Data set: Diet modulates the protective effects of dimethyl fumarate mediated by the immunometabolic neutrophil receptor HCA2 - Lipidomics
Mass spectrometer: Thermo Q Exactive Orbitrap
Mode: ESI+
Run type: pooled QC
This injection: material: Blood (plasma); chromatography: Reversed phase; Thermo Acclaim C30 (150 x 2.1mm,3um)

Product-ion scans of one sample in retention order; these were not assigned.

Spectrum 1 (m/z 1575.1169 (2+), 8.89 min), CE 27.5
mz,intensity
313.274,5
317.773,3
478.332,13
489.240,4
526.332,23
527.335,5
598.484,4
599.506,10
600.516,5
621.487,100
622.489,47
623.493,5
647.511,4
745.480,53
746.481,26
746.589,3
747.493,4
782.573,28
783.572,9
796.593,4
804.552,73
805.557,36
806.558,4
950.925,3
1141.390,4
1184.325,4
1184.839,6
1185.347,4

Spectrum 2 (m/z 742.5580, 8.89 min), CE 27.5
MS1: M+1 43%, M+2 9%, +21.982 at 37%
mz,intensity
72.924,7
91.949,14
91.954,9
96.031,7
122.145,8
160.071,6
173.141,7
173.988,6
184.074,100
210.267,7
260.969,7
465.264,7
648.906,7

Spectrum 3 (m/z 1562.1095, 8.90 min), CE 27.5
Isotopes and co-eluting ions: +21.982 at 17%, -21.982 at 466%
mz,intensity
112.977,4
115.255,3
134.971,4
137.681,3
145.753,6
146.982,51
184.074,18
198.089,6
289.349,6
490.093,6
518.480,7
522.365,6
571.472,17
597.489,32
621.487,100
622.495,27
695.453,8
721.480,11
745.479,41
746.487,10
780.554,12
804.551,32
805.553,9
1035.177,9
1039.533,9
1133.469,8
1151.242,10

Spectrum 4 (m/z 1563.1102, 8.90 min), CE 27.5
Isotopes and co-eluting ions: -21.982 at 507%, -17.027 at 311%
mz,intensity
125.000,3
146.982,9
184.074,100
198.089,3
597.491,5
598.494,4
599.508,3
621.486,16
622.492,7
721.476,2
745.481,6
746.479,3
781.559,2
782.574,6
804.551,3

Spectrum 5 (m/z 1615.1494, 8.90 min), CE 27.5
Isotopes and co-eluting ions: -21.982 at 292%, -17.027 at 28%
mz,intensity
125.000,3
146.982,8
172.724,2
184.074,100
185.078,5
226.152,3
230.648,2
501.059,3
505.364,3
595.114,3
621.488,22
622.492,11
623.495,5
648.510,10
649.508,7
745.474,8
746.483,6
772.503,4
804.563,5
805.565,3
1385.134,5
1571.182,4

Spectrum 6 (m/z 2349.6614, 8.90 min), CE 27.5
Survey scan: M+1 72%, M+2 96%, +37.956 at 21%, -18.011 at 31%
mz,intensity
184.074,100
185.077,7
198.089,9
220.146,3
240.847,3
281.925,3
313.272,4
348.016,3
368.546,3
434.546,4
621.487,58
622.488,24
623.495,5
647.507,4
736.162,4
745.480,36
746.482,10
771.201,4
782.580,4
804.555,39
805.557,7
1409.771,5
1654.153,6

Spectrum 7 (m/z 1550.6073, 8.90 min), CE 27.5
mz,intensity
125.000,3
146.982,3
184.074,100
621.487,5
745.476,3
786.532,3
808.591,3
985.300,2
1315.213,2

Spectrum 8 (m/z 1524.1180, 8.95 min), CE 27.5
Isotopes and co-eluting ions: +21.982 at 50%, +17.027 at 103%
mz,intensity
125.000,4
184.074,100
782.565,4

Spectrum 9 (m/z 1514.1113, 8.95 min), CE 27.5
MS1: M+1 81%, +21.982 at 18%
mz,intensity
184.074,100

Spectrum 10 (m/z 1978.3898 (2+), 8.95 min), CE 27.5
mz,intensity
313.275,3
489.243,4
507.657,2
566.128,2
599.508,6
621.487,100
622.490,38
622.586,2
623.490,4
647.507,8
648.509,3
726.372,2
745.480,60
746.485,25
747.492,5
780.559,3
804.554,91
805.558,38
806.565,5
830.583,5
989.235,2
1232.699,3
1352.490,3
1522.769,4
1586.132,3
1587.135,3

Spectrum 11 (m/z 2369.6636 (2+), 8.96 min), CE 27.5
mz,intensity
517.041,4
621.486,81
622.492,39
623.496,9
647.504,9
648.502,5
745.480,58
746.484,20
747.493,5
804.554,100
805.559,37
806.561,8
830.569,8
1586.102,8
1588.123,5
1594.951,5
2151.667,6
2602.816,5

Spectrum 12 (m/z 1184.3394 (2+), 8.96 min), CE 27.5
mz,intensity
164.099,10
184.060,10
184.074,76
190.051,12
239.713,13
294.470,12
381.684,12
532.466,14
621.488,100
622.490,66
745.487,47
746.488,32
781.552,18
782.569,17
804.559,25
805.555,40
825.555,18
942.163,17
2121.926,19

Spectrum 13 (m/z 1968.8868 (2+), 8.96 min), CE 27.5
mz,intensity
331.004,5
421.464,5
460.729,5
489.241,7
599.502,10
621.488,100
622.492,39
647.499,7
745.482,75
746.485,26
747.491,7
782.572,20
804.554,88
805.556,37
806.562,9
1480.860,8
2545.483,7

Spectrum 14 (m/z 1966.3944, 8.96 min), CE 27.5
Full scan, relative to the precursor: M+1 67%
mz,intensity
146.982,33
151.370,4
158.498,5
184.074,56
198.089,12
205.965,5
223.044,6
226.671,5
310.037,6
313.274,8
351.233,6
406.734,6
421.792,6
571.469,8
597.482,9
599.502,11
621.488,100
622.488,36
647.506,26
721.476,9
745.480,52
746.487,17
782.568,10
804.549,52
805.559,14
830.575,9
1007.631,9
1049.660,9

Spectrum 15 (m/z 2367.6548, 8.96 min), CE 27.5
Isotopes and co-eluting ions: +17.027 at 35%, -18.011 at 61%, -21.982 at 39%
mz,intensity
183.135,8
184.073,50
186.924,9
335.574,11
621.487,100
622.493,26
647.500,17
712.169,13
745.482,40
778.576,15
804.555,49
1287.548,14

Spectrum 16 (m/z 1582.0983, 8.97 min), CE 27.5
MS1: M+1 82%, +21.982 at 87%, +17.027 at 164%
mz,intensity
131.321,3
146.982,9
150.911,3
151.246,2
158.471,3
160.901,4
168.895,3
184.074,100
209.185,4
214.423,4
248.206,4
621.482,8
1361.012,6

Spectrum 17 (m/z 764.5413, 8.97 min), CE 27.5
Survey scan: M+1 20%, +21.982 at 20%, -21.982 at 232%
mz,intensity
57.070,4
67.055,2
71.086,3
91.055,3
91.952,16
95.086,3
109.102,3
133.102,2
176.993,3
184.074,3
195.003,100
570.548,10
592.529,3
623.505,5

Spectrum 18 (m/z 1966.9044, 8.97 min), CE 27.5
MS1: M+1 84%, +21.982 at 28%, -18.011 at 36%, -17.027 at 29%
mz,intensity
135.250,5
146.982,32
164.658,6
181.334,5
184.074,75
198.089,10
248.728,7
330.413,7
366.693,7
370.619,7
572.473,9
597.483,11
621.487,100
622.492,41
623.495,10
647.505,20
648.504,11
666.995,10
745.478,43
746.480,22
804.553,41
805.560,14
991.891,9
1360.251,10

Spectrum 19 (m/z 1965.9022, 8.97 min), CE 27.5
mz,intensity
146.982,21
182.909,6
184.074,41
198.090,9
270.645,7
309.316,7
597.486,9
621.486,100
622.491,33
647.507,21
648.505,12
721.477,10
745.481,50
746.490,19
771.498,12
804.559,45
805.565,17
830.567,14
1114.633,10
1299.600,11
1535.745,9
1648.260,11
1662.841,10

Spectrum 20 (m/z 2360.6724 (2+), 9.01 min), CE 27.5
mz,intensity
328.669,17
525.256,21
597.487,48
598.496,23
621.491,82
622.498,25
647.503,46
648.517,23
702.782,21
721.488,48
745.480,61
746.484,29
771.490,39
780.551,100
781.556,53
804.552,100
805.557,58
821.923,26
830.571,44
831.573,30
1087.369,29
1378.287,28
3810.076,31

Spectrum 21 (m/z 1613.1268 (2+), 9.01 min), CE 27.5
mz,intensity
339.292,4
489.237,6
506.304,3
597.489,8
598.490,5
599.507,9
600.509,4
621.487,100
621.587,5
622.490,57
623.487,3
625.523,6
626.523,5
647.504,100
648.506,53
721.478,8
745.482,49
746.484,31
771.496,49
772.497,36
780.554,9
804.552,55
805.557,44
805.692,4
830.569,60
831.572,37
1088.615,4
2467.948,4

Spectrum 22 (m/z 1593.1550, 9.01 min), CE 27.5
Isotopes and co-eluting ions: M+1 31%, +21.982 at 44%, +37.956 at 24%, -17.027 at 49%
mz,intensity
125.000,4
146.982,2
184.074,100
185.077,16
186.078,5
198.089,2

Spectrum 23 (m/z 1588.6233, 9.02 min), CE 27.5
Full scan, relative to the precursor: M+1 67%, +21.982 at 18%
mz,intensity
146.982,77
184.074,57
198.089,13
339.293,4
489.241,6
575.505,18
597.486,65
598.492,15
599.509,6
621.487,42
622.491,34
623.491,9
625.524,7
647.503,100
648.504,22
721.479,35
722.491,7
745.480,17
746.481,12
771.495,34
772.502,6
780.553,28
781.558,8
804.550,10
805.560,9
806.562,4
830.568,26
831.579,8

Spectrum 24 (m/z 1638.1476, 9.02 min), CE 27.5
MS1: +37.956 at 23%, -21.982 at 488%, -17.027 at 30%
mz,intensity
135.255,4
137.945,4
146.982,37
148.686,4
170.356,4
176.971,5
184.074,6
198.089,8
203.772,5
255.804,5
507.954,9
508.023,8
532.183,9
568.549,6
597.488,11
621.493,14
622.486,10
625.521,9
626.529,6
647.503,100
648.506,74
680.649,7
710.236,10
771.496,30
772.501,19
830.574,21
831.581,13
1598.035,9

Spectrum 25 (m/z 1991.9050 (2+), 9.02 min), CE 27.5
mz,intensity
575.508,11
597.486,50
598.494,18
621.488,100
622.495,27
623.504,9
647.503,85
648.509,34
721.481,45
722.487,17
745.484,62
746.487,23
771.493,50
772.504,26
780.551,64
781.562,25
804.552,82
805.559,40
830.567,70
831.575,28
832.587,14
1067.017,9
2585.548,9
3202.084,10

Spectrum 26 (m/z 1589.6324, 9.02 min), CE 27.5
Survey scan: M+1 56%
mz,intensity
125.000,2
146.982,28
184.074,100
185.077,2
198.090,7
339.292,2
575.502,5
576.508,4
597.487,20
598.490,13
599.496,3
621.487,6
622.491,6
623.496,3
625.527,2
626.533,2
647.502,28
648.506,22
721.481,9
722.481,7
771.494,8
772.498,8
780.556,8
781.555,7
782.572,3
808.595,2
830.570,7
831.572,4

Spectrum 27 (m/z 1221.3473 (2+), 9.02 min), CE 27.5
mz,intensity
262.754,6
597.491,13
600.493,9
621.486,44
622.494,14
647.503,100
648.511,19
745.480,20
746.487,13
771.496,40
804.556,18
830.569,28
831.568,15

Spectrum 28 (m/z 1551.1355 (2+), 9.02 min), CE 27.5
mz,intensity
313.274,2
465.241,3
478.333,3
575.503,21
576.510,10
597.487,89
598.490,32
599.500,7
621.487,48
622.491,18
721.480,68
722.484,24
723.493,5
745.477,24
746.482,12
780.554,100
781.555,42
781.776,2
782.567,7
804.553,34
805.556,17
1539.114,4

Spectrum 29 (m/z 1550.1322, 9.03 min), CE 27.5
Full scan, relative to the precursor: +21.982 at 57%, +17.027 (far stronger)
mz,intensity
115.766,2
125.000,3
146.982,51
184.074,100
198.089,7
208.044,3
220.248,3
246.950,4
300.161,4
314.295,4
435.291,4
571.477,5
575.507,24
597.487,82
598.493,11
621.488,39
622.488,6
721.478,41
745.480,14
780.553,45
804.557,16
1108.998,5
1450.489,5
1463.298,6

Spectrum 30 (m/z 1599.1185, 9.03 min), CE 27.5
mz,intensity
134.473,12
146.983,86
146.991,15
184.073,54
198.090,19
237.903,14
331.887,16
540.326,18
575.505,31
576.509,21
597.490,100
598.489,49
621.489,47
622.492,30
647.505,69
721.482,54
722.488,26
745.490,31
749.255,19
780.553,30
781.559,38
804.551,24

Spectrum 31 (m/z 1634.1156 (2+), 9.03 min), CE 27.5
mz,intensity
328.918,49
386.801,35
526.489,41
597.490,96
621.490,78
647.508,82
721.483,81
745.481,48
771.497,70
780.553,100
781.549,80
804.555,67
830.574,69
831.579,46

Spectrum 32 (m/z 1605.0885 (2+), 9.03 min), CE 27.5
mz,intensity
229.280,17
250.921,18
260.731,19
374.215,20
575.507,28
597.486,65
598.494,45
621.487,38
622.491,31
647.508,32
658.463,23
721.483,55
722.471,24
745.478,28
780.551,100
781.553,35
804.556,42
830.557,28
1638.981,29
1688.654,30
2274.612,33

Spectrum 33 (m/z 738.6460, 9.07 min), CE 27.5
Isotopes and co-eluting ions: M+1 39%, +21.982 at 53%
mz,intensity
86.097,4
91.952,2
184.074,100

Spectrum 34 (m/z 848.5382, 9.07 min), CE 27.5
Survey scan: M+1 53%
mz,intensity
86.097,32
91.953,29
146.982,100
575.505,27
597.487,90
721.479,40
780.554,27
843.858,4

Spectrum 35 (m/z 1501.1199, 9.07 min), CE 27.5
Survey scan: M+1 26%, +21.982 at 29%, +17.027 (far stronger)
mz,intensity
125.000,4
127.681,2
139.259,2
174.065,2
184.074,100
185.077,7
530.190,2
542.377,2
682.735,3
1347.928,3
1393.097,3

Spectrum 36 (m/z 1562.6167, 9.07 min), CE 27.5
mz,intensity
146.982,60
184.074,12
198.089,8
277.204,2
313.274,4
398.800,3
429.067,3
489.243,4
527.680,3
575.504,28
597.487,80
598.490,11
599.505,8
621.487,100
622.495,10
647.508,8
721.480,39
722.483,5
745.478,32
746.478,3
771.492,4
780.553,37
781.564,4
804.557,24
805.560,5

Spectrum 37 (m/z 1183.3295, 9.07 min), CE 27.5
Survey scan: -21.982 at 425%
mz,intensity
86.097,23
91.947,32
91.954,100
146.982,35
165.212,14
200.859,15
489.836,16
524.797,16
597.485,51
621.483,36
677.883,19
949.221,20
958.194,18

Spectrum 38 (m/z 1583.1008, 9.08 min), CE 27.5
mz,intensity
124.917,10
132.977,13
143.592,11
146.982,38
154.216,11
184.074,100
330.597,21
478.330,20
496.435,19
527.645,20
536.344,19
588.934,18
597.485,23
598.494,45
609.295,18
780.554,21
862.435,21
973.833,22
1070.868,25
1122.535,24

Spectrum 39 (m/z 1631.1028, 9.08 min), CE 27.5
mz,intensity
112.922,27
136.032,25
143.170,26
146.982,76
162.798,30
180.238,34
194.636,38
208.787,37
211.053,34
248.453,50
267.949,40
339.444,44
423.565,43
597.485,94
780.556,100
938.637,57
1258.641,56

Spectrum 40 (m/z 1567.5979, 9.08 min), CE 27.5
mz,intensity
125.000,3
184.074,100
185.077,7
198.089,2

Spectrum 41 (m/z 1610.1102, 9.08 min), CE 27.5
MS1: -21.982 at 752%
mz,intensity
114.668,21
130.414,27
146.982,100
173.024,31
184.019,31
184.074,69
193.632,38
196.530,30
218.833,34
238.758,45
347.578,40
368.753,40
448.133,42
505.258,45
507.821,45
540.438,53
597.491,54
621.489,64
676.103,47
687.984,49
1274.725,55

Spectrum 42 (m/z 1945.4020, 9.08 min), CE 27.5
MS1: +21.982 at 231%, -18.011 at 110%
mz,intensity
146.982,60
184.074,100
198.089,17
502.328,7
554.091,5
560.392,5
575.503,22
576.512,14
577.509,6
597.488,70
598.488,46
599.497,17
647.505,17
648.507,17
721.484,31
722.485,24
723.488,16
753.535,5
758.569,6
763.579,5
772.498,9
780.550,32
781.560,31
782.563,17
807.578,6
831.566,8
1141.106,6
1281.391,7

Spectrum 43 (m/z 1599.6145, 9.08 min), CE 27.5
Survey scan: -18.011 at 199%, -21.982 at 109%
mz,intensity
146.982,100
153.183,31
184.074,100
198.088,33
218.275,33
222.310,37
230.732,37
340.890,44
374.649,45
597.489,81
598.491,68
599.491,62
647.523,49
648.512,57
721.484,79
780.557,66
1269.768,64

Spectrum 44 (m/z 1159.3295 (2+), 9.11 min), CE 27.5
mz,intensity
198.089,3
465.238,4
575.505,25
576.509,7
597.487,100
598.490,28
721.480,66
722.483,17
780.553,74
781.556,24

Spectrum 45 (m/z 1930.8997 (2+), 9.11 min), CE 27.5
mz,intensity
465.239,3
575.505,17
576.507,7
597.487,82
598.490,34
599.494,6
621.487,12
622.489,6
623.501,12
624.504,3
721.480,66
722.483,28
723.485,6
745.479,9
746.487,5
747.493,9
748.500,2
772.590,4
780.553,100
781.556,50
782.560,10
804.552,10
805.556,7
806.569,16
807.573,4
1538.124,5
1539.129,5
1564.130,2

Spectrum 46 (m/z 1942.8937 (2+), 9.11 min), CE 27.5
mz,intensity
575.506,15
576.506,5
597.487,65
598.490,18
621.487,7
622.492,3
623.507,2
647.503,20
648.504,6
721.480,55
722.481,16
723.487,3
745.474,4
747.496,3
771.494,11
772.483,2
772.615,4
780.553,100
781.557,32
782.556,3
804.552,5
805.556,3
806.569,4
830.569,17
831.569,6
1538.124,4
1539.109,3
1588.120,3

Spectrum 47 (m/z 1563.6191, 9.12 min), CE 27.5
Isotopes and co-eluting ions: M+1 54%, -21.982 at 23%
mz,intensity
146.982,75
184.074,34
198.090,10
465.241,4
508.067,3
575.504,30
576.510,8
597.487,100
598.489,30
621.486,20
622.488,17
623.495,8
625.516,4
647.502,37
647.603,3
648.501,8
721.480,53
722.484,15
745.481,7
746.482,5
747.496,4
771.497,15
780.553,41
781.559,15
804.555,5
805.562,4
806.567,5
830.565,11

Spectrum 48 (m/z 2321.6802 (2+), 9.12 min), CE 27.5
mz,intensity
575.505,13
576.511,3
597.487,57
598.490,16
599.495,2
621.485,10
622.489,3
623.505,3
647.501,11
648.509,2
721.479,55
722.485,15
723.492,2
745.472,6
746.486,3
747.498,3
771.498,7
772.605,3
780.553,100
781.556,29
782.560,5
804.551,10
805.555,6
806.568,5
830.568,11
1538.105,6
1539.099,4
1564.123,2

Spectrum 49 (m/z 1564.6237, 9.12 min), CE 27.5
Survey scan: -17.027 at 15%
mz,intensity
146.982,66
184.074,100
198.090,11
465.241,4
575.506,19
576.509,8
597.487,68
598.489,33
599.493,7
601.514,7
621.489,6
622.487,6
623.501,28
647.503,20
648.508,11
721.480,35
722.482,17
723.488,6
745.482,3
747.497,14
771.495,6
772.503,4
780.552,34
781.555,15
782.560,4
806.570,10
830.572,5
831.573,5

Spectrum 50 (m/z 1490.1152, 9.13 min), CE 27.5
mz,intensity
184.074,100
185.076,3

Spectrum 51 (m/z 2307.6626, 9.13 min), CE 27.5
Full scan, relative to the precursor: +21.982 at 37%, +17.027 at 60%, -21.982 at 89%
mz,intensity
184.073,38
187.953,7
198.089,23
218.882,7
272.976,10
300.634,8
327.704,8
364.895,8
478.336,16
502.330,17
575.505,28
576.509,13
597.488,100
598.488,27
621.490,12
721.481,52
722.489,20
780.553,73
781.557,16
804.558,12
806.566,12
1010.434,12
1301.724,12
2086.590,12
